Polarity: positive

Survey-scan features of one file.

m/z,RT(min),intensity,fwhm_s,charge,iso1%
702.003,3.34,5.2e3,2,-,-
845.969,3.34,3.5e4,3,-,-
672.349,3.34,5.5e3,3,2,81
846.569,3.34,5.3e3,3,-,-
528.259,3.34,5.2e3,2,-,-
603.289,3.35,7.4e3,2,-,-
240.150,3.35,2.1e4,3,1,16
679.346,3.35,7.4e3,2,-,-
952.630,3.35,5.8e3,2,-,-
534.789,3.35,5.0e3,2,-,-
708.387,3.36,1.1e4,3,2,77
678.853,3.36,8.7e3,2,-,-
370.506,3.36,7.3e3,1,3,62
760.578,3.36,5.7e3,4,-,-
792.061,3.37,1.1e4,2,3,115
595.049,3.37,9.5e3,3,-,-
679.759,3.37,5.3e3,2,-,-
703.270,3.37,5.1e3,3,-,-
594.547,3.37,2.7e4,3,-,-
594.295,3.37,2.0e4,2,2,99
236.999,3.37,6.0e3,6,-,-
147.035,3.37,5.1e3,46,-,-
566.638,3.37,5.0e3,2,3,74
906.295,3.37,4.9e3,3,-,-
793.055,3.37,4.9e3,2,-,-
614.832,3.38,2.0e4,2,2,63
566.810,3.38,7.7e3,3,-,-
422.873,3.38,7.5e3,2,3,50
575.898,3.38,6.6e3,2,-,-
719.871,3.38,5.6e3,3,-,-
719.381,3.38,5.1e3,3,-,-
819.696,3.39,1.6e4,2,-,-
719.623,3.39,6.2e3,2,2,47
655.960,3.39,2.0e4,2,-,-
819.944,3.39,1.8e4,2,-,-
656.158,3.39,1.7e4,2,-,-
655.754,3.39,1.2e4,2,-,-
819.440,3.39,1.1e4,2,1,57
664.866,3.39,8.8e3,2,-,-
663.549,3.39,6.0e3,3,-,-
700.042,3.39,5.6e3,3,-,-
663.339,3.39,5.0e3,3,-,-
123.040,3.40,1.5e4,269,-,-
933.060,3.40,1.4e4,3,-,-
656.358,3.40,1.4e4,2,-,-
784.613,3.40,7.7e3,2,-,-
784.816,3.40,7.3e3,2,-,-
785.016,3.40,6.0e3,2,-,-
991.191,3.41,1.8e4,3,-,-
655.340,3.41,1.8e4,2,-,-
427.679,3.41,9.6e3,2,-,-
784.601,3.41,6.5e3,4,-,-
177.951,3.41,5.7e3,3,-,-
881.448,3.41,6.0e3,3,-,-
760.586,3.41,6.0e3,4,1,67
732.388,3.41,5.2e3,2,2,60
473.275,3.42,1.9e4,2,2,48
991.564,3.42,9.2e3,2,-,-
881.222,3.42,8.8e3,3,-,-
625.932,3.42,7.2e3,2,-,-
626.127,3.42,6.5e3,2,-,-
237.002,3.42,5.5e3,3,-,-
626.326,3.42,5.2e3,3,-,-
812.412,3.42,5.1e3,2,-,-
654.346,3.42,2.0e4,2,-,-
654.546,3.42,1.3e4,2,-,-
545.459,3.42,1.2e4,2,-,-
545.289,3.42,1.2e4,2,2,33
653.947,3.42,1.1e4,2,-,-
388.191,3.42,9.6e3,2,2,48
545.121,3.42,6.8e3,2,-,-
721.382,3.43,2.1e4,2,2,66
203.063,3.43,1.6e4,2,1,12
493.909,3.43,7.7e3,2,3,80
654.745,3.43,6.2e3,2,-,-
678.526,3.43,1.1e4,2,3,82
679.027,3.43,6.1e3,2,-,-
635.007,3.43,6.1e3,2,3,75
678.360,3.43,5.8e3,2,1,52
581.737,3.43,5.5e3,2,-,-
842.593,3.44,8.7e3,2,-,-
525.792,3.44,8.2e3,2,2,57
842.401,3.44,7.9e3,1,-,-
842.804,3.44,7.5e3,2,-,-
759.192,3.45,1.2e4,2,-,-
637.863,3.45,9.6e3,2,1,43
759.405,3.45,9.1e3,3,-,-
632.666,3.45,8.8e3,2,3,81
245.128,3.45,2.0e4,3,-,-
151.032,3.45,1.6e4,3,1,16
758.995,3.45,1.1e4,2,-,-
632.830,3.45,8.5e3,3,-,-
759.590,3.45,6.7e3,4,-,-
650.996,3.45,6.0e3,2,3,66
639.020,3.45,5.8e3,2,-,-
488.250,3.45,5.7e3,2,-,-
115.054,3.46,4.0e4,2,-,-
638.014,3.46,2.8e4,2,3,119
116.061,3.46,1.2e4,2,-,-
488.500,3.46,6.1e3,2,-,-
